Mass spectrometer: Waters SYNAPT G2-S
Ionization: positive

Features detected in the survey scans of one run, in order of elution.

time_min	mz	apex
22.02	549.330	4.0e2
22.02	507.113	3.4e2
22.02	307.313	3.1e2
22.02	426.076	3.9e2
22.03	463.254	3.7e2
22.03	294.218	3.4e2
22.03	294.693	3.1e2
22.03	415.038	3.0e2
22.03	419.223	3.5e2
22.03	282.279	3.4e2
22.03	552.380	3.4e2
22.03	504.324	3.2e2
22.03	341.274	5.1e2
22.03	370.292	4.0e2
22.03	435.235	3.5e2
22.03	327.335	3.2e2
22.03	591.379	3.0e2
22.04	472.283	3.2e2
22.04	603.400	3.1e2
22.04	474.326	5.5e2
22.05	427.408	6.0e2
22.05	503.321	3.2e2
22.05	279.094	5.9e2
22.05	540.448	5.1e2
22.05	452.317	3.9e2
22.05	337.358	5.1e2
22.05	333.333	5.0e2
22.05	404.306	3.9e2
22.06	332.229	4.7e2
22.06	639.388	4.0e2
22.06	490.417	3.0e2
22.06	382.290	3.6e2
22.06	191.056	3.5e2
22.06	397.298	3.3e2
22.06	454.433	5.5e2
22.06	382.302	3.0e2
22.07	657.217	5.8e2
22.07	482.405	5.5e2
22.07	550.316	4.4e2
22.07	450.344	3.0e2
22.07	546.354	4.0e2
22.07	336.346	3.9e2
22.07	474.329	3.8e2
22.07	614.477	3.3e2
22.07	551.316	3.0e2
22.08	434.098	4.3e2
22.08	425.303	3.1e2
22.10	317.701	3.4e2
22.11	333.337	5.6e2
22.11	157.976	5.1e2
22.11	615.486	4.1e2
22.11	463.253	3.6e2
22.11	240.235	3.1e2
22.11	357.068	3.4e2
22.11	429.090	3.1e2
22.11	452.820	3.7e2
22.11	603.407	3.0e2
22.12	479.271	3.1e2
22.12	341.272	4.3e2
22.12	397.298	3.6e2
22.12	444.352	3.5e2
22.12	455.442	3.3e2
22.12	443.334	3.0e2
22.12	333.333	4.6e2
22.12	294.693	3.1e2
22.13	479.265	3.7e2
22.13	297.046	3.0e2
22.14	550.313	5.6e2
22.14	332.227	5.4e2
22.14	410.791	4.3e2
22.14	488.354	3.4e2
22.14	283.050	3.1e2
22.14	452.323	3.8e2
22.14	479.258	3.1e2
22.15	549.328	4.1e2
22.15	466.316	5.8e2
22.15	373.315	3.1e2
22.16	297.083	5.0e2
22.16	310.331	4.4e2
22.16	552.379	3.7e2
22.16	546.344	3.0e2
22.16	373.103	3.0e2
22.16	489.264	3.0e2
22.16	372.315	5.2e2
22.16	482.407	4.1e2
22.16	363.286	3.0e2
22.16	240.232	3.8e2
22.16	499.296	3.1e2
22.17	382.290	5.3e2
22.17	304.301	3.7e2
22.17	407.226	3.1e2
22.17	372.103	5.1e2
22.17	551.888	3.7e2
22.17	454.430	3.4e2
22.18	466.818	4.3e2
22.18	268.264	3.6e2
22.19	434.246	5.6e2
22.19	356.072	5.3e2
22.19	549.333	5.1e2
22.19	563.353	3.6e2
22.19	536.878	5.3e2
22.19	426.076	4.8e2
22.19	564.332	4.5e2
22.20	657.221	4.0e2
22.20	488.354	3.6e2
22.20	307.311	3.0e2
22.20	336.345	3.5e2
22.20	329.252	3.0e2
22.20	200.238	5.4e2
22.20	633.397	4.5e2
22.21	341.274	4.9e2
22.21	474.324	4.4e2
22.21	562.314	4.2e2
22.22	170.130	5.4e2
22.22	372.753	4.5e2
22.22	410.792	3.2e2
22.22	370.296	3.0e2
22.23	395.763	4.7e2
22.23	333.327	3.0e2
22.23	507.113	3.4e2
22.23	633.388	5.4e2
22.23	374.255	4.1e2
22.24	453.422	3.9e2
22.24	281.296	3.6e2
22.24	381.801	3.2e2
22.24	254.164	3.1e2
22.24	452.321	5.4e2
22.24	333.333	3.5e2
22.24	489.271	3.4e2
22.25	434.098	3.9e2
22.25	397.301	4.6e2
22.25	297.084	3.7e2
22.25	475.247	3.3e2
22.25	628.502	3.1e2
22.26	466.319	5.4e2
22.26	551.890	3.7e2
22.26	588.383	3.3e2
22.27	444.350	3.3e2
22.27	588.377	4.1e2
22.27	658.515	3.0e2
22.27	207.033	5.2e2
22.27	551.386	4.8e2
22.27	372.102	4.4e2
22.27	297.047	3.9e2
22.27	479.261	3.3e2
22.28	484.314	3.0e2
22.28	559.387	5.8e2
22.28	549.329	4.2e2
22.28	546.355	3.8e2
22.29	544.306	4.2e2
22.29	381.805	3.1e2
22.29	474.328	4.2e2
22.29	503.325	4.2e2
22.29	59.061	4.3e2
22.29	464.250	3.4e2
22.29	270.316	3.1e2
22.30	657.217	4.8e2
22.30	479.264	3.8e2
22.30	466.315	6.1e2
22.30	395.103	4.8e2
22.30	454.439	4.7e2
22.30	283.049	3.4e2
22.31	614.478	3.9e2
22.31	282.055	3.6e2
22.31	450.406	3.4e2
22.31	559.380	3.0e2
22.31	452.817	3.6e2
22.31	333.329	3.3e2
22.31	540.449	3.2e2
22.32	451.820	3.5e2
22.32	510.334	3.4e2
22.32	388.253	4.5e2
22.32	550.316	5.2e2
22.32	353.053	3.5e2
22.35	396.263	3.6e2
22.35	482.404	3.6e2
22.35	347.315	3.3e2
22.35	550.309	3.1e2
22.35	423.242	3.4e2
22.36	256.965	4.7e2
22.36	546.348	3.6e2
22.36	337.358	4.6e2
22.36	530.384	3.8e2
22.37	519.314	4.5e2
22.37	549.326	3.1e2
22.37	529.383	3.0e2
22.37	404.307	5.5e2
22.37	570.462	5.3e2
22.37	452.318	5.1e2
22.37	294.218	3.6e2
22.37	564.348	3.1e2
22.38	451.324	4.7e2
22.38	353.056	5.5e2
22.38	454.436	5.0e2
22.38	563.346	3.8e2
22.38	603.402	3.7e2
22.38	467.320	3.2e2
22.39	427.409	4.3e2
22.39	564.335	3.9e2
22.39	563.429	3.8e2
